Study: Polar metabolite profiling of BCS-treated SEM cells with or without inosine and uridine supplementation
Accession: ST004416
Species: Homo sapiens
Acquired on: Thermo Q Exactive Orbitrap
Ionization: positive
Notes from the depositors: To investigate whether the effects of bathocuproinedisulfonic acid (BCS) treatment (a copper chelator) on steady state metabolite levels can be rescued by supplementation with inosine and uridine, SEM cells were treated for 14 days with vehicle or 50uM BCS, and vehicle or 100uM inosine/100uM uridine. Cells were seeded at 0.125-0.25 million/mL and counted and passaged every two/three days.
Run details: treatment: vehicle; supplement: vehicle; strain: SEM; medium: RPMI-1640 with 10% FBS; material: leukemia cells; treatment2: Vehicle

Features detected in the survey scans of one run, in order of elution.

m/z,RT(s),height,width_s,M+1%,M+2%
255.159,167,2.8e5,5,-,-
190.050,167,2.8e5,18,-,-
128.070,167,2.6e5,37,-,-
135.080,168,4.4e5,28,-,-
254.211,168,3.8e5,15,-,-
380.167,168,3.8e5,116,-,-
541.333,168,3.8e5,21,-,-
766.572,168,3.2e5,9,-,-
272.222,168,3.1e5,18,-,-
269.210,168,2.8e5,10,-,-
150.027,168,2.6e5,23,-,-
102.128,168,2.6e5,15,-,-
156.138,168,2.6e5,15,-,-
607.873,169,2.8e5,8,-,-
429.251,169,2.5e5,12,-,-
100.076,170,3.6e5,17,-,-
162.038,170,3.2e5,14,-,-
327.201,170,3.1e5,12,-,-
245.138,170,2.9e5,9,-,-
455.248,170,2.8e5,9,-,-
136.112,170,2.8e5,55,-,-
211.133,170,2.7e5,9,-,-
326.253,170,2.5e5,8,-,-
203.175,171,5.8e5,17,-,-
337.101,171,4.6e5,22,-,-
352.132,171,4.1e5,22,-,-
126.055,171,3.3e5,18,-,-
411.222,171,3.0e5,15,-,-
188.055,172,9.9e5,14,-,-
155.081,172,6.5e5,13,-,-
208.154,172,3.5e5,8,-,-
202.144,172,2.7e5,12,-,-
214.144,172,2.6e5,13,-,-
281.195,172,2.5e5,20,-,-
128.107,173,4.0e5,41,-,-
131.085,173,3.3e5,13,-,-
206.066,173,3.1e5,5,-,-
310.110,173,2.6e5,8,-,-
548.504,173,2.2e5,10,-,-
209.102,175,9.0e5,22,-,-
256.092,175,4.0e5,9,-,-
139.075,175,3.3e5,20,-,-
234.133,175,2.6e5,22,-,-
402.232,175,2.5e5,15,-,-
294.054,176,5.9e5,24,-,-
174.112,176,4.1e5,43,-,-
389.257,176,3.4e5,22,-,-
89.071,176,3.4e5,6,-,-
532.384,176,3.2e5,71,-,-
312.114,176,2.8e5,9,-,-
171.113,177,7.4e5,95,-,-
731.541,177,2.9e5,17,-,-
721.505,177,2.3e5,33,-,-
502.040,178,9.2e5,6,-,-
156.102,178,6.8e5,18,-,-
482.905,178,5.5e5,17,-,-
313.102,178,3.6e5,14,-,-
243.099,178,3.5e5,21,-,-
367.196,178,3.1e5,16,-,-
422.977,178,2.1e5,9,-,-
445.722,179,3.5e5,14,-,-
167.093,179,2.9e5,13,-,-
325.102,179,2.8e5,18,-,-
846.902,180,7.4e5,16,53,33
124.039,180,3.2e5,11,-,-
188.092,180,2.5e5,21,-,-
731.605,180,2.2e5,10,-,-
739.952,180,1.8e5,9,-,-
83.060,181,7.0e5,183,-,-
873.555,181,3.7e5,18,-,-
511.138,181,3.1e5,22,-,-
488.357,181,2.7e5,43,-,-
192.087,181,2.7e5,9,-,-
827.000,181,2.2e5,25,-,-
214.071,181,2.2e5,29,-,-
139.050,183,4.8e5,23,-,-
121.040,183,4.4e5,20,-,-
311.073,183,4.0e5,11,-,-
735.961,183,2.9e5,22,-,-
777.505,183,2.6e5,13,-,-
487.005,184,3.6e5,20,-,-
794.566,184,2.3e5,31,-,-
727.462,184,2.0e5,20,-,-
722.507,184,1.9e5,9,-,-
347.144,184,1.9e5,10,-,-
102.055,185,6.0e5,9,-,-
261.130,185,4.3e5,11,-,-
446.225,185,3.7e5,22,-,-
217.070,185,3.0e5,16,-,-
377.144,185,2.3e5,11,-,-
449.968,186,8.8e5,37,-,-
124.112,186,2.0e5,9,-,-
315.087,187,3.1e5,16,-,-
111.493,187,3.0e5,39,-,-
917.583,187,2.2e5,5,-,-
783.475,187,2.0e5,26,-,-
793.500,187,1.6e5,13,-,-
445.952,188,9.3e5,41,-,-
147.076,188,2.2e5,14,-,-
749.474,188,2.1e5,14,-,-
